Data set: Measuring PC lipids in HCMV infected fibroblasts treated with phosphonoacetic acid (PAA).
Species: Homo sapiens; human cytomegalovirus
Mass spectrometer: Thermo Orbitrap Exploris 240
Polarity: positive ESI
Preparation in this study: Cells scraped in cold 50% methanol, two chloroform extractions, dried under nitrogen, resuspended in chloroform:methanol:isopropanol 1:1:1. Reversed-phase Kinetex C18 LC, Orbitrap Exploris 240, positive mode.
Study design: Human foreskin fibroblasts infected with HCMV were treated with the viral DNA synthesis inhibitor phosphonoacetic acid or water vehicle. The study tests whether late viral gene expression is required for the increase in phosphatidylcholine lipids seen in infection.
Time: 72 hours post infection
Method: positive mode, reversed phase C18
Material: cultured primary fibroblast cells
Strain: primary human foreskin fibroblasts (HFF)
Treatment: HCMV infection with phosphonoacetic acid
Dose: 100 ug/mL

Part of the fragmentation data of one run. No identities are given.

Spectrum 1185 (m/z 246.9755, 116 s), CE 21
Mass = 127.8295 152.9671 203.0217 203.0852 211.1304 215.0209 233.0312
Intensity = 10 10 26 59 11 15 100

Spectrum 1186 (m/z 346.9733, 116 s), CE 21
Mass = 260.9911 272.9911 275.0078 276.9859 287.0069 291.0018 305.0173 309.0126 323.0280 346.9738
Intensity = 12 8 4 6 4 100 89 8 6 20

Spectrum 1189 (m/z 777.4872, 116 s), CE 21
Mass = 86.9274 87.0561 129.1289 256.8204 488.6523 505.5258 519.4998 722.4838 724.4844
Intensity = 20 21 20 28 31 22 25 28 100

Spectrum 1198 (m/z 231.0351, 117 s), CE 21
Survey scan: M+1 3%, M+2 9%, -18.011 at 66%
Mass = 174.1271 188.0084 200.0079 201.0250 202.0237 203.0857 214.0248 217.0191 218.0193 219.0164
Intensity = 7 21 20 5 21 25 10 13 100 7

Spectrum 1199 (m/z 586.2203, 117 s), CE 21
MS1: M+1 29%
Mass = 102.1276 115.1064 203.0856 226.0438 439.1931 470.9026 510.9111 512.9481 532.1708 577.8754
Intensity = 21 11 100 12 11 16 11 25 12 13

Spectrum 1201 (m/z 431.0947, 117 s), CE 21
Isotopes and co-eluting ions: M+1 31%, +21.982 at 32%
Mass = 80.9479 98.9841 181.0650 254.8240 256.8208 257.0961 273.0910 274.0990 431.0946
Intensity = 4 2 3 1 1 1 4 24 100

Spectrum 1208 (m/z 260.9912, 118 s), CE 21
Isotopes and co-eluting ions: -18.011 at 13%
Mass = 68.9812 82.9450 179.8493 203.0854 215.7853 216.1280 247.0476 260.9916
Intensity = 18 25 17 100 17 15 51 17

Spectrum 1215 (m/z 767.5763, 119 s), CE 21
Mass = 329.8232 490.6510 608.5702 647.8270 672.4461
Intensity = 42 52 100 43 38

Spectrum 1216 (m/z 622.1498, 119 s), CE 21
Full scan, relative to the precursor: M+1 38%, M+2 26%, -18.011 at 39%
Mass = 97.1339 106.0816 224.0535 372.2574 424.9507 430.4723 441.3451 513.0413
Intensity = 57 75 55 59 100 62 60 68

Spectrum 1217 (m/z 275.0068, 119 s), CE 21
Mass = 85.0649 100.0330
Intensity = 85 100

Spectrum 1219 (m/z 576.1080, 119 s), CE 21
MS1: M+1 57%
Mass = 62.8914 117.9229 203.0850 475.2615 512.9482 527.0553 562.8973
Intensity = 22 21 100 19 24 27 36

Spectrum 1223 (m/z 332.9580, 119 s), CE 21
Mass = 246.9755 256.9968 260.9908 275.0070 276.9862 291.0019 303.0381 305.0175 309.0120 332.9583
Intensity = 4 7 8 32 58 100 15 32 8 44
